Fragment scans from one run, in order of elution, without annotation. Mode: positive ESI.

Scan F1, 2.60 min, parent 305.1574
{47.9202, 9 / 72.0860, 9 / 94.0419, 29 / 105.0693, 13 / 116.0152, 8 / 122.0361, 74 / 137.0595, 100 / 138.0643, 19 / 152.0607, 25 / 153.0702, 21 / 169.0621, 11 / 171.0426, 13 / 181.0642, 20 / 181.0928, 8 / 197.0594, 12 / 209.0512, 9 / 241.0855, 10 / 305.1568, 22}

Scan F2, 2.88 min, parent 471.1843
{123.0467, 12 / 137.0596, 13 / 185.0420, 19 / 189.0542, 11 / 202.0438, 12 / 219.0661, 18 / 232.0713, 16 / 234.0860, 34 / 259.0928, 13 / 265.1412, 17 / 281.1382, 12 / 283.1506, 57 / 284.1582, 14 / 441.1625, 15 / 468.2029, 20 / 469.1642, 47 / 469.2270, 16 / 471.1832, 100}

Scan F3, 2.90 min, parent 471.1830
{125.0594, 11 / 140.0491, 18 / 171.1212, 12 / 173.1091, 12 / 185.0435, 23 / 189.0500, 11 / 210.0730, 11 / 211.0927, 17 / 219.0632, 11 / 234.0848, 29 / 265.1394, 16 / 269.1790, 11 / 277.1071, 11 / 283.1177, 12 / 283.1515, 56 / 284.1588, 12 / 286.1592, 11 / 471.1823, 100}

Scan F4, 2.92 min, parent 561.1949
{98.9778, 18 / 133.0753, 16 / 141.0717, 15 / 147.0574, 17 / 187.8497, 15 / 188.0927, 16 / 251.0988, 25 / 268.2074, 16 / 283.1479, 40 / 298.1726, 18 / 307.1243, 16 / 370.1270, 21 / 398.1374, 20 / 399.1412, 33 / 400.1415, 20 / 402.1788, 17 / 523.1885, 17 / 561.1923, 100}

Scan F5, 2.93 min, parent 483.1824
{137.0598, 11 / 153.0138, 14 / 175.0943, 10 / 194.0653, 13 / 203.1814, 9 / 209.0775, 20 / 237.0924, 14 / 241.1012, 13 / 251.0390, 13 / 267.1558, 20 / 281.1396, 14 / 283.1497, 29 / 297.1124, 17 / 297.1641, 29 / 301.1824, 9 / 321.0926, 11 / 481.2588, 38 / 483.1826, 100}

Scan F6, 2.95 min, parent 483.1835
{123.0409, 10 / 161.0599, 8 / 165.0743, 7 / 166.0324, 8 / 225.1057, 10 / 231.0196, 11 / 237.0878, 10 / 239.1242, 9 / 265.1426, 13 / 267.1548, 9 / 279.1112, 10 / 281.1437, 9 / 283.1509, 19 / 297.1075, 13 / 299.1422, 8 / 315.0637, 7 / 481.2596, 49 / 483.1833, 100}

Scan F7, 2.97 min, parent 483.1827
{123.0386, 11 / 137.0595, 27 / 161.0576, 11 / 165.0676, 12 / 184.0723, 11 / 189.0965, 11 / 224.0755, 11 / 237.0886, 10 / 239.0687, 10 / 239.1201, 11 / 265.1365, 12 / 267.1024, 10 / 267.1567, 13 / 283.1490, 15 / 297.1112, 13 / 298.1340, 10 / 481.2611, 72 / 483.1832, 100}

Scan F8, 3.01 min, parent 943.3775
{105.0712, 7 / 147.0446, 7 / 177.0969, 11 / 205.0575, 8 / 219.1094, 16 / 245.1101, 7 / 249.1091, 11 / 291.0931, 13 / 324.1249, 7 / 333.1296, 8 / 336.1014, 7 / 349.2311, 8 / 369.2375, 8 / 405.0575, 8 / 483.1839, 100 / 484.1866, 20 / 485.1810, 11 / 605.2236, 9}

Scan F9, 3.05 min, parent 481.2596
{137.0597, 46 / 151.0382, 15 / 163.0727, 19 / 165.0645, 13 / 167.0697, 12 / 194.0745, 16 / 195.0842, 14 / 237.0878, 19 / 247.1005, 12 / 265.0825, 29 / 266.1443, 13 / 267.1575, 39 / 271.1032, 17 / 281.1055, 12 / 281.1341, 13 / 285.1086, 18 / 297.1127, 21 / 481.2616, 100}

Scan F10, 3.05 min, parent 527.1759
{135.0439, 11 / 151.0402, 20 / 167.0332, 12 / 179.0662, 12 / 181.0494, 31 / 185.0813, 12 / 253.1134, 13 / 265.1380, 24 / 267.1541, 68 / 268.1613, 12 / 271.1152, 13 / 281.1351, 45 / 282.1379, 15 / 283.1507, 64 / 284.1488, 13 / 525.2867, 100 / 525.3549, 12 / 527.1789, 22}

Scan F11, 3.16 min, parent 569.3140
{165.0529, 6 / 167.0688, 7 / 181.0482, 10 / 205.0471, 6 / 229.0880, 6 / 239.0679, 6 / 267.1570, 6 / 281.1374, 8 / 283.1565, 6 / 297.1628, 6 / 307.1081, 6 / 309.1698, 10 / 321.1189, 7 / 323.1513, 11 / 325.2007, 9 / 327.1862, 6 / 337.1706, 7 / 569.3146, 100}

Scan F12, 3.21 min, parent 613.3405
{137.0602, 9 / 149.0561, 6 / 151.0405, 11 / 153.0579, 6 / 177.0667, 7 / 181.0493, 30 / 260.1374, 9 / 267.1554, 16 / 268.1609, 6 / 299.1362, 6 / 339.1762, 8 / 351.1797, 11 / 353.1976, 13 / 367.1667, 9 / 367.2097, 8 / 369.2235, 19 / 611.2922, 8 / 613.3387, 100}

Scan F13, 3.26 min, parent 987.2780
{137.0590, 9 / 151.0329, 8 / 151.0781, 9 / 163.0775, 14 / 181.0508, 46 / 235.1060, 8 / 260.1492, 7 / 303.0891, 8 / 313.0895, 8 / 332.1037, 7 / 345.1759, 8 / 355.1064, 8 / 397.1290, 8 / 429.1468, 8 / 475.1176, 8 / 505.1327, 100 / 506.1323, 60 / 507.1347, 10}

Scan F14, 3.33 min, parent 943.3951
{109.0607, 19 / 133.0630, 21 / 137.0599, 100 / 151.0742, 17 / 163.0738, 46 / 173.0578, 25 / 189.0883, 17 / 205.0855, 30 / 265.1076, 20 / 295.1328, 63 / 296.1369, 17 / 327.1582, 68 / 328.1620, 28 / 330.1070, 21 / 365.1491, 19 / 365.1872, 19 / 367.2106, 17 / 603.2039, 25}

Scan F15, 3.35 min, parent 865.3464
{185.0407, 6 / 285.1304, 44 / 286.1347, 8 / 441.1479, 5 / 603.2052, 100 / 604.2057, 29 / 605.2126, 11}

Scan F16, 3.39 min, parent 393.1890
{95.0452, 9 / 123.0444, 10 / 124.0482, 14 / 137.0612, 8 / 147.0830, 7 / 150.0264, 9 / 151.0354, 8 / 167.0689, 100 / 168.0695, 10 / 176.0783, 11 / 181.0499, 8 / 185.0397, 10 / 193.0841, 13 / 207.1034, 9 / 231.1333, 8 / 261.1745, 8 / 375.1793, 8 / 393.1897, 100}

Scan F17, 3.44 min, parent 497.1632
{147.0455, 15 / 151.0374, 20 / 153.0605, 10 / 161.0625, 10 / 167.0725, 11 / 181.0496, 25 / 193.0143, 9 / 195.0608, 18 / 213.0745, 16 / 283.1550, 10 / 291.1225, 12 / 307.1506, 77 / 308.1525, 16 / 341.1103, 11 / 357.1123, 26 / 437.1495, 14 / 495.2650, 14 / 497.1645, 100}

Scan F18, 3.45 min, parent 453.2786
{106.0397, 10 / 135.0440, 8 / 167.0684, 19 / 177.0507, 9 / 181.0488, 12 / 229.0648, 9 / 229.1346, 9 / 265.1400, 100 / 266.1432, 8 / 267.1149, 8 / 267.1555, 18 / 283.1483, 8 / 395.2250, 8 / 433.2635, 10 / 435.2647, 15 / 436.2448, 9 / 451.2601, 37 / 453.2802, 69}

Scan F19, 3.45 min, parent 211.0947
{91.0561, 29 / 103.0539, 30 / 105.0351, 100 / 105.0678, 23 / 107.0467, 24 / 117.0358, 29 / 118.0416, 62 / 119.0492, 38 / 123.0425, 29 / 130.0367, 30 / 133.0298, 37 / 134.0347, 32 / 135.0445, 35 / 146.0383, 29 / 147.0447, 53 / 148.0523, 42 / 149.0575, 43 / 150.0638, 25}

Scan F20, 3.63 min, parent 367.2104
{117.0713, 16 / 128.0591, 17 / 159.0826, 17 / 167.0750, 17 / 185.1214, 17 / 189.0708, 18 / 208.1090, 20 / 223.0843, 19 / 233.1105, 21 / 249.1553, 19 / 251.1257, 100 / 252.1269, 27 / 279.1613, 18 / 289.0897, 19 / 309.1604, 20 / 349.1964, 38 / 365.1945, 77 / 367.2056, 94}

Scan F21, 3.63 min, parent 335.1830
{105.0697, 19 / 137.0611, 12 / 149.0574, 12 / 165.0550, 12 / 174.1227, 13 / 196.1402, 12 / 203.1077, 13 / 221.1235, 11 / 229.1043, 13 / 235.0967, 13 / 243.0691, 14 / 247.0567, 11 / 261.0811, 11 / 272.1068, 14 / 314.3052, 13 / 319.1805, 14 / 333.1613, 26 / 335.1815, 100}

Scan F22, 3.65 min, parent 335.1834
{105.0713, 9 / 117.1380, 9 / 124.0510, 14 / 134.0636, 9 / 145.1035, 9 / 153.0963, 9 / 157.0584, 9 / 157.0982, 11 / 160.0933, 10 / 162.0062, 10 / 165.1037, 9 / 178.0840, 10 / 223.1182, 8 / 226.1134, 8 / 301.9597, 9 / 333.1205, 9 / 333.1679, 19 / 335.1835, 100}

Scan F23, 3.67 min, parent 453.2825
{85.9618, 3 / 109.0650, 6 / 123.0424, 3 / 131.0507, 3 / 164.1011, 4 / 177.0538, 7 / 178.0675, 3 / 205.9661, 3 / 217.1527, 4 / 251.1169, 4 / 267.1553, 5 / 303.1288, 4 / 309.1655, 3 / 372.1796, 3 / 393.2272, 4 / 433.2641, 3 / 451.2650, 31 / 453.2809, 100}

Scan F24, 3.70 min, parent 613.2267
{117.0627, 17 / 133.0670, 17 / 151.0462, 18 / 161.0598, 17 / 167.0714, 100 / 167.1004, 23 / 168.0747, 17 / 173.0613, 19 / 181.0484, 71 / 233.0430, 18 / 279.1539, 28 / 325.1893, 17 / 349.1884, 17 / 351.1702, 18 / 367.1327, 20 / 387.1443, 25 / 417.1540, 31 / 611.3333, 37}

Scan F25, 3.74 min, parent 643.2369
{145.0672, 14 / 151.0374, 100 / 159.0789, 14 / 160.0605, 15 / 167.0700, 93 / 173.0619, 16 / 173.1352, 14 / 174.0654, 15 / 175.0741, 14 / 181.0510, 39 / 184.0713, 48 / 193.0849, 14 / 205.0873, 19 / 236.0977, 13 / 357.1308, 26 / 367.2146, 14 / 385.1275, 34 / 643.2326, 24}

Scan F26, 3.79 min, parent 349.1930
{105.0642, 11 / 105.0815, 12 / 107.0886, 12 / 129.0777, 12 / 131.0507, 11 / 144.0792, 11 / 145.0557, 10 / 157.0659, 11 / 159.1246, 12 / 171.0718, 11 / 173.0987, 17 / 174.1153, 11 / 207.1292, 16 / 222.1480, 13 / 331.1476, 12 / 332.2137, 15 / 333.2058, 19 / 349.1981, 100}

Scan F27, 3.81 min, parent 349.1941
{97.0643, 13 / 111.0783, 14 / 125.0988, 13 / 129.0683, 28 / 135.0810, 22 / 139.0386, 13 / 141.0719, 15 / 145.0869, 15 / 157.0987, 15 / 169.0906, 16 / 174.0625, 13 / 178.0630, 14 / 183.1081, 13 / 193.0906, 14 / 251.1705, 14 / 332.2224, 13 / 347.1798, 15 / 349.1989, 100}

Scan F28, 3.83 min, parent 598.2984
{104.1095, 6 / 107.0487, 8 / 121.0648, 6 / 125.0009, 16 / 148.0892, 5 / 151.0371, 8 / 167.0708, 12 / 168.0706, 7 / 181.0489, 8 / 184.0737, 100 / 185.0722, 8 / 193.1223, 7 / 227.1464, 6 / 273.1144, 5 / 335.0874, 5 / 579.3505, 8 / 595.3546, 18 / 596.3475, 7}

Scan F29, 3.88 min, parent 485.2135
{119.0856, 28 / 133.1020, 24 / 173.0933, 18 / 191.1002, 18 / 197.0770, 20 / 203.0509, 19 / 213.0558, 26 / 225.1066, 19 / 227.1549, 18 / 237.1835, 18 / 277.1320, 25 / 295.1269, 22 / 303.2080, 18 / 324.1821, 20 / 343.2442, 19 / 367.2438, 21 / 482.2768, 31 / 485.2104, 100}

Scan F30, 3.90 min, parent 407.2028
{121.0616, 18 / 152.0822, 16 / 161.0609, 21 / 167.0706, 24 / 171.0874, 15 / 171.1119, 17 / 181.0525, 19 / 233.1191, 23 / 251.1231, 40 / 251.1480, 17 / 253.1294, 17 / 273.1510, 21 / 307.1492, 19 / 335.1669, 21 / 389.1914, 17 / 405.1881, 37 / 405.2310, 21 / 407.2006, 100}

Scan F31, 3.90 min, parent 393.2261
{124.8519, 10 / 131.0859, 10 / 135.0798, 14 / 143.0865, 10 / 149.0561, 13 / 149.1023, 10 / 167.0683, 20 / 171.1031, 13 / 182.1110, 14 / 189.0975, 15 / 203.0891, 11 / 220.1371, 10 / 245.1373, 11 / 275.1265, 10 / 291.1594, 10 / 333.1623, 14 / 391.2100, 20 / 393.2220, 100}

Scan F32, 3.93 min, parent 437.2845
{100.8523, 10 / 149.0600, 21 / 167.0737, 13 / 176.0942, 10 / 182.1039, 10 / 195.1114, 14 / 197.1304, 10 / 209.0751, 13 / 222.0355, 11 / 226.0417, 10 / 269.1140, 10 / 321.1588, 10 / 393.2353, 13 / 417.2437, 17 / 419.2784, 17 / 421.1637, 12 / 435.2352, 65 / 437.2858, 100}

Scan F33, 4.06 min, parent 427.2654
{77.1108, 11 / 95.0852, 10 / 111.0838, 17 / 119.0830, 17 / 121.0649, 10 / 139.0573, 10 / 149.1047, 11 / 163.0456, 11 / 187.1066, 12 / 205.1229, 11 / 219.0691, 12 / 241.1478, 12 / 261.0684, 16 / 282.1435, 12 / 407.0453, 11 / 424.2379, 13 / 425.2159, 28 / 427.2657, 100}

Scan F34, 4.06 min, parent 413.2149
{123.0446, 16 / 125.1017, 15 / 151.0714, 29 / 157.0961, 20 / 161.0963, 20 / 180.1146, 13 / 190.1298, 13 / 197.0648, 17 / 209.1017, 14 / 221.1562, 19 / 245.1321, 20 / 263.1255, 20 / 267.1210, 17 / 276.2028, 13 / 410.2580, 14 / 411.2013, 18 / 411.2545, 18 / 413.2167, 100}

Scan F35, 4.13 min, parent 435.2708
{107.0502, 2 / 123.0475, 2 / 149.0647, 2 / 183.0594, 3 / 205.0208, 3 / 251.1282, 5 / 275.1329, 2 / 293.1714, 3 / 333.1780, 2 / 335.1817, 6 / 336.1805, 3 / 375.1082, 3 / 377.2291, 5 / 417.2627, 6 / 418.2635, 4 / 419.2765, 4 / 433.2544, 10 / 435.2699, 100}

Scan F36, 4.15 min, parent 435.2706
{121.0615, 8 / 123.0429, 4 / 137.0615, 3 / 181.0513, 4 / 209.0700, 4 / 219.0997, 5 / 251.1261, 9 / 305.1748, 3 / 319.1410, 7 / 334.8487, 4 / 335.1824, 6 / 365.2111, 3 / 377.2344, 5 / 417.2239, 5 / 417.2587, 11 / 433.2195, 7 / 433.2522, 13 / 435.2692, 100}

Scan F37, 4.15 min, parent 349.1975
{101.0280, 4 / 119.0902, 5 / 128.0630, 5 / 152.0352, 5 / 155.0710, 5 / 156.1003, 5 / 163.1115, 4 / 173.9421, 4 / 177.0955, 4 / 180.1012, 4 / 191.1013, 4 / 205.1229, 5 / 233.1118, 5 / 251.1262, 11 / 268.0610, 5 / 305.0775, 5 / 347.1855, 8 / 349.1989, 100}

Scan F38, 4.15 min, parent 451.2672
{97.0642, 9 / 151.0755, 10 / 197.1330, 8 / 251.1256, 26 / 291.1512, 21 / 305.1759, 10 / 309.1680, 16 / 317.1748, 8 / 335.1819, 54 / 336.1878, 14 / 349.1991, 9 / 351.2125, 9 / 377.1928, 19 / 393.2307, 16 / 431.2457, 8 / 433.2512, 21 / 449.2573, 36 / 451.2644, 100}

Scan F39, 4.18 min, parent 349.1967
{96.0891, 6 / 136.0394, 6 / 146.1137, 6 / 152.0695, 7 / 161.1291, 6 / 162.0390, 7 / 171.0731, 8 / 172.1241, 6 / 173.1300, 6 / 179.0007, 6 / 191.1034, 9 / 202.1341, 6 / 204.0668, 6 / 209.1251, 6 / 232.1151, 6 / 300.3549, 6 / 347.1790, 13 / 349.1988, 100}

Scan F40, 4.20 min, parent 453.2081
{107.0434, 10 / 177.1275, 14 / 197.0410, 14 / 209.0810, 29 / 223.1243, 10 / 237.1594, 12 / 249.1493, 13 / 251.1258, 17 / 265.1035, 18 / 309.1632, 23 / 319.1717, 12 / 335.1801, 34 / 377.1930, 13 / 393.2190, 13 / 433.2565, 30 / 450.2585, 13 / 451.2672, 100 / 453.2062, 48}

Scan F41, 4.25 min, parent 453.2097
{143.1104, 10 / 163.1092, 15 / 171.0694, 11 / 171.1266, 11 / 173.0910, 14 / 209.0774, 15 / 235.0237, 11 / 261.1107, 21 / 262.1096, 13 / 363.2133, 12 / 375.2300, 12 / 393.2228, 14 / 433.2592, 33 / 434.2689, 13 / 435.2397, 11 / 450.2486, 12 / 451.2642, 100 / 453.2088, 91}

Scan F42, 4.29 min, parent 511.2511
{105.0733, 20 / 119.0816, 16 / 123.0785, 19 / 163.1064, 16 / 165.0909, 21 / 167.0689, 18 / 167.1027, 16 / 251.1390, 19 / 267.1575, 21 / 277.1422, 17 / 321.1696, 18 / 381.1813, 17 / 435.2691, 17 / 465.3092, 20 / 508.2842, 27 / 509.2485, 47 / 509.3022, 38 / 511.2516, 100}

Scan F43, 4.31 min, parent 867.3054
{165.0543, 20 / 167.0687, 30 / 173.0586, 26 / 179.0739, 15 / 181.0486, 100 / 182.0544, 19 / 191.0717, 30 / 191.1088, 20 / 208.0722, 21 / 235.0960, 16 / 323.1275, 18 / 385.1307, 28 / 386.1343, 22 / 387.1397, 15 / 417.1600, 17 / 417.2188, 20 / 641.2194, 32 / 642.2220, 30}

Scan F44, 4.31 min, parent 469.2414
{95.0491, 15 / 111.0176, 18 / 139.0011, 15 / 165.0864, 30 / 225.0583, 22 / 225.1120, 16 / 265.1437, 23 / 267.1279, 15 / 325.1574, 16 / 330.1499, 16 / 349.2021, 19 / 451.6719, 15 / 467.2198, 22 / 467.2361, 16 / 467.2545, 26 / 467.2668, 23 / 467.2831, 22 / 469.2401, 100}

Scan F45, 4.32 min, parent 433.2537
{107.0508, 23 / 119.0506, 17 / 138.0626, 24 / 148.0519, 25 / 153.0514, 18 / 163.1118, 21 / 164.1063, 22 / 165.0580, 19 / 167.0687, 21 / 180.0773, 26 / 181.0489, 39 / 208.0689, 21 / 247.1322, 19 / 268.1819, 18 / 377.1939, 21 / 417.2699, 19 / 431.2399, 19 / 433.2537, 100}

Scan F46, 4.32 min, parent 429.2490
{91.0600, 69 / 99.0492, 66 / 107.0851, 100 / 123.0433, 65 / 127.1085, 60 / 140.1146, 64 / 142.9702, 65 / 145.0989, 87 / 151.0415, 60 / 151.0770, 62 / 159.1138, 60 / 176.1550, 72 / 180.0881, 70 / 211.0312, 67 / 235.1122, 85 / 240.1424, 63 / 258.1754, 62 / 427.2310, 69}

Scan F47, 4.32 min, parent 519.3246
{167.0716, 7 / 177.0535, 6 / 178.0628, 7 / 265.1211, 6 / 280.1466, 6 / 283.1501, 6 / 305.1722, 6 / 321.1692, 6 / 363.1714, 9 / 365.2420, 7 / 383.2287, 6 / 421.2578, 6 / 447.2806, 6 / 461.2561, 6 / 487.2282, 6 / 517.2812, 24 / 517.3117, 27 / 519.3248, 100}

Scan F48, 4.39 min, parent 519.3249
{93.0733, 14 / 149.1001, 17 / 159.1164, 12 / 177.0903, 26 / 207.1057, 16 / 303.1566, 18 / 320.1519, 23 / 407.2903, 12 / 447.2859, 28 / 459.2319, 12 / 461.2865, 17 / 464.2505, 14 / 501.2795, 13 / 502.3221, 16 / 503.2834, 16 / 517.2188, 22 / 517.2926, 42 / 519.3189, 100}

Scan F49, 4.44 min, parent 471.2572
{95.0879, 60 / 101.0561, 45 / 107.0840, 74 / 119.0818, 61 / 125.0965, 100 / 145.0972, 61 / 156.0930, 47 / 159.0885, 49 / 161.0989, 46 / 164.1240, 44 / 188.0802, 88 / 189.0914, 95 / 227.0626, 50 / 249.0897, 46 / 253.0883, 46 / 259.0929, 45 / 335.1814, 59 / 349.1796, 53}

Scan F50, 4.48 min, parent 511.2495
{95.0800, 8 / 124.9986, 7 / 167.1089, 8 / 173.1343, 11 / 183.1151, 7 / 193.1270, 6 / 229.0712, 13 / 250.1577, 7 / 267.1159, 7 / 317.1638, 6 / 323.1473, 11 / 333.2133, 6 / 367.2147, 6 / 377.2412, 8 / 491.2767, 6 / 509.2438, 11 / 509.3189, 13 / 511.2513, 100}

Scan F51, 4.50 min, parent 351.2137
{107.0824, 10 / 132.0897, 9 / 136.9874, 9 / 163.0405, 9 / 163.1471, 9 / 170.9652, 9 / 179.0433, 10 / 194.1181, 9 / 202.1510, 9 / 205.0794, 10 / 227.1271, 11 / 235.0936, 10 / 315.2120, 9 / 331.1475, 9 / 333.2076, 9 / 348.1991, 10 / 349.2015, 12 / 351.2133, 100}

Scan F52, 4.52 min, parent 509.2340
{105.0724, 26 / 109.0629, 28 / 109.1003, 32 / 137.0611, 23 / 161.0970, 27 / 163.0721, 27 / 163.1088, 23 / 177.1221, 27 / 267.1608, 24 / 268.1752, 31 / 299.1443, 29 / 307.1878, 26 / 321.1713, 26 / 337.1964, 24 / 351.2131, 27 / 506.3118, 49 / 507.3144, 75 / 509.2357, 100}

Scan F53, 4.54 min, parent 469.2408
{105.0678, 21 / 107.0845, 22 / 125.0972, 22 / 126.9157, 13 / 171.1160, 15 / 173.0935, 19 / 174.0996, 15 / 182.1083, 14 / 225.1091, 21 / 259.1575, 17 / 263.1353, 15 / 266.1113, 15 / 281.1249, 28 / 317.1392, 15 / 349.1546, 13 / 351.1782, 23 / 467.2176, 40 / 469.2401, 100}

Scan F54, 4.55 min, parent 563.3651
{153.0898, 7 / 209.1222, 7 / 233.1129, 8 / 249.1482, 12 / 251.1222, 13 / 261.1534, 7 / 267.1651, 8 / 291.1588, 8 / 363.2133, 7 / 365.2239, 7 / 447.2686, 8 / 449.2778, 15 / 465.2882, 9 / 507.3402, 9 / 545.3397, 7 / 547.3605, 15 / 561.3357, 49 / 563.3597, 100}

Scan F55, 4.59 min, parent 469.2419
{97.0603, 6 / 117.0714, 7 / 122.0438, 6 / 123.0476, 5 / 123.0836, 6 / 176.1126, 6 / 177.1460, 6 / 187.1230, 5 / 267.1569, 8 / 269.8876, 6 / 281.1449, 8 / 285.1477, 6 / 305.1715, 7 / 311.2083, 5 / 375.2589, 7 / 467.2167, 6 / 467.2736, 13 / 469.2405, 100}

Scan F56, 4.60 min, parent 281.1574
{115.0536, 21 / 128.0594, 39 / 152.0605, 23 / 165.0693, 42 / 166.0740, 20 / 168.0568, 20 / 178.0770, 57 / 179.0854, 25 / 181.0665, 33 / 183.0799, 26 / 197.0590, 60 / 198.0624, 20 / 207.0815, 28 / 207.1139, 24 / 208.0862, 21 / 211.0736, 100 / 225.0920, 20 / 226.0858, 22}

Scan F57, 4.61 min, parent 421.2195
{74.8953, 14 / 129.0732, 12 / 145.1012, 13 / 148.0601, 12 / 173.1365, 11 / 175.0665, 20 / 185.0911, 13 / 211.0944, 11 / 212.0990, 26 / 222.9282, 11 / 227.1091, 15 / 233.1159, 35 / 251.1527, 11 / 361.2354, 19 / 401.2609, 18 / 403.2939, 11 / 418.2565, 23 / 419.2436, 100}

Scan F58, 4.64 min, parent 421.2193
{102.0642, 6 / 114.1231, 6 / 135.1295, 6 / 149.0563, 8 / 159.1137, 6 / 161.0948, 6 / 163.1143, 7 / 197.0801, 6 / 211.1041, 15 / 215.0306, 6 / 233.1157, 8 / 253.1548, 6 / 256.0612, 6 / 361.2367, 14 / 362.2382, 6 / 402.2375, 7 / 418.2614, 7 / 419.2412, 100}

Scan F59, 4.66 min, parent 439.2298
{105.0703, 16 / 117.9683, 9 / 123.0433, 12 / 133.0985, 13 / 149.1001, 17 / 165.1371, 10 / 175.0353, 10 / 187.1468, 10 / 196.0905, 10 / 203.2073, 10 / 211.0972, 14 / 267.1669, 10 / 283.1741, 10 / 287.1326, 10 / 337.3465, 10 / 436.2792, 23 / 437.2732, 10 / 439.2288, 100}

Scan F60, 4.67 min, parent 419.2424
{97.0996, 5 / 109.0651, 7 / 109.0996, 9 / 163.0814, 5 / 167.0053, 5 / 173.0571, 6 / 194.1045, 5 / 221.1476, 6 / 227.1289, 20 / 229.1411, 10 / 233.1164, 14 / 245.1467, 8 / 246.1392, 6 / 289.1477, 5 / 361.2389, 5 / 399.2386, 6 / 417.2614, 10 / 419.2399, 100}

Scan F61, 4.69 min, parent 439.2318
{123.0478, 11 / 145.1036, 19 / 151.0343, 15 / 151.1110, 13 / 153.1039, 12 / 159.1181, 17 / 163.1188, 12 / 192.0847, 17 / 194.1185, 11 / 233.1892, 11 / 251.1026, 12 / 267.1159, 11 / 267.1572, 12 / 280.1500, 14 / 436.2775, 18 / 437.2484, 17 / 437.2952, 12 / 439.2302, 100}

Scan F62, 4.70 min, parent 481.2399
{91.0555, 14 / 97.9951, 11 / 109.0640, 19 / 121.0659, 11 / 121.1034, 19 / 125.0600, 18 / 133.1006, 15 / 150.0947, 11 / 153.0919, 15 / 161.0938, 12 / 163.1084, 16 / 210.1076, 14 / 229.1526, 15 / 283.1632, 12 / 291.1983, 12 / 479.2635, 18 / 479.3297, 12 / 481.2412, 100}

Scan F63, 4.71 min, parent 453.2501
{95.0543, 19 / 117.0713, 19 / 121.1001, 22 / 125.0586, 18 / 167.0363, 32 / 181.0966, 20 / 195.1418, 17 / 197.0577, 24 / 201.0862, 18 / 203.1561, 17 / 243.8667, 18 / 295.1395, 22 / 351.2130, 31 / 364.2618, 18 / 383.1997, 36 / 393.2219, 18 / 451.2678, 37 / 453.2473, 100}

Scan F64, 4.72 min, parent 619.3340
{119.0875, 21 / 125.1005, 47 / 207.1386, 30 / 227.1313, 59 / 245.1431, 21 / 309.1728, 23 / 321.1636, 21 / 335.1786, 30 / 335.2230, 23 / 393.2246, 31 / 415.2232, 32 / 417.2184, 26 / 417.2502, 28 / 430.2142, 23 / 463.2729, 25 / 503.3062, 21 / 617.3135, 38 / 617.3602, 100}

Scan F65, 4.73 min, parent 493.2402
{105.0712, 3 / 147.1178, 3 / 165.0973, 4 / 167.0664, 3 / 175.1096, 4 / 179.1077, 4 / 211.1002, 4 / 249.1106, 8 / 251.1192, 3 / 267.1166, 6 / 269.1724, 4 / 305.1261, 3 / 351.2193, 4 / 475.2946, 5 / 477.2835, 3 / 490.2766, 4 / 491.2966, 11 / 493.2405, 100}

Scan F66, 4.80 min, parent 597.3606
{133.1029, 4 / 147.0792, 4 / 173.1353, 5 / 177.0929, 3 / 197.0743, 3 / 211.0932, 5 / 227.1213, 6 / 267.1561, 5 / 335.2177, 4 / 353.2258, 6 / 409.2525, 6 / 423.1879, 4 / 439.2295, 5 / 579.3538, 5 / 580.3546, 3 / 594.3416, 4 / 595.3508, 13 / 597.3616, 100}

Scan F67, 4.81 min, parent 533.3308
{107.0516, 59 / 131.0856, 56 / 151.0745, 69 / 184.0723, 95 / 227.1229, 66 / 251.1274, 54 / 273.1411, 52 / 321.1677, 59 / 391.2070, 57 / 417.2202, 100 / 435.2716, 54 / 475.3024, 53 / 477.2809, 66 / 530.3138, 52 / 531.2957, 74 / 531.3058, 81 / 531.3333, 65 / 531.3708, 80}

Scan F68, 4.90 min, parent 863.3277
{123.0432, 22 / 145.0304, 38 / 161.0921, 18 / 175.0797, 18 / 177.0546, 100 / 177.1285, 17 / 179.0585, 17 / 184.0695, 21 / 219.1305, 19 / 257.1431, 24 / 266.1406, 18 / 341.2252, 18 / 393.2463, 19 / 417.2429, 18 / 435.2735, 23 / 460.2872, 19 / 489.2520, 19 / 861.4230, 32}

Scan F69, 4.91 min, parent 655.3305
{99.0419, 14 / 107.0869, 17 / 109.1002, 16 / 119.0883, 16 / 123.0792, 15 / 125.0947, 21 / 209.1156, 18 / 211.0911, 29 / 267.1664, 15 / 339.2075, 16 / 411.2387, 15 / 421.2290, 15 / 437.2122, 16 / 439.2316, 21 / 465.2459, 15 / 637.3110, 16 / 653.3459, 55 / 655.3330, 100}

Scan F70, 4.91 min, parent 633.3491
{109.0997, 20 / 111.0411, 22 / 125.0971, 46 / 153.0896, 20 / 171.1011, 55 / 191.1055, 20 / 227.1287, 100 / 228.1320, 25 / 245.1409, 43 / 265.1423, 21 / 319.1858, 24 / 333.1984, 20 / 399.2397, 20 / 427.2280, 20 / 445.2405, 25 / 631.3401, 31 / 631.3932, 24 / 633.3566, 37}

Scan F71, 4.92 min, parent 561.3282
{119.0862, 16 / 157.0875, 16 / 165.0881, 23 / 232.1303, 16 / 265.1681, 14 / 277.1424, 28 / 279.1522, 22 / 291.1207, 15 / 319.2274, 18 / 335.1786, 16 / 347.1832, 14 / 363.2125, 17 / 421.2565, 17 / 445.2534, 14 / 447.2710, 22 / 475.2965, 20 / 559.3218, 83 / 561.3358, 100}

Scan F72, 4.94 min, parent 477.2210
{105.0651, 17 / 107.0810, 20 / 123.0814, 19 / 151.0731, 21 / 158.1068, 22 / 163.1065, 22 / 179.1045, 22 / 317.1729, 23 / 333.1945, 18 / 335.1826, 19 / 336.1892, 18 / 338.1756, 17 / 363.2112, 17 / 405.2001, 42 / 406.1963, 17 / 475.2663, 34 / 475.3000, 23 / 477.2233, 100}

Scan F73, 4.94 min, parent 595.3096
{123.0821, 31 / 137.0956, 18 / 179.1037, 19 / 209.0773, 25 / 209.1048, 18 / 211.0917, 22 / 277.1382, 32 / 335.1737, 18 / 351.2193, 25 / 353.2366, 19 / 367.1404, 22 / 392.2089, 19 / 409.2599, 20 / 435.2340, 18 / 493.2477, 18 / 495.2578, 22 / 593.3319, 54 / 595.3122, 100}

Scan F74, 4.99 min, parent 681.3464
{125.0978, 12 / 147.1146, 14 / 162.1051, 12 / 163.1134, 11 / 177.0889, 11 / 184.0739, 17 / 211.0903, 13 / 237.1105, 12 / 267.1228, 19 / 363.2140, 12 / 437.2124, 12 / 493.2424, 34 / 494.2481, 19 / 679.3254, 24 / 679.3412, 23 / 679.3973, 34 / 679.4608, 29 / 681.3448, 100}

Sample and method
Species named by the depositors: Homo sapiens
MS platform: maXis
Preparation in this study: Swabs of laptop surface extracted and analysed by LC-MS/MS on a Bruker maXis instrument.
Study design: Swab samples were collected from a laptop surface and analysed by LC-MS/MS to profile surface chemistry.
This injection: setting: laptop surface; material: laptop surface swab
Project: laptop v3
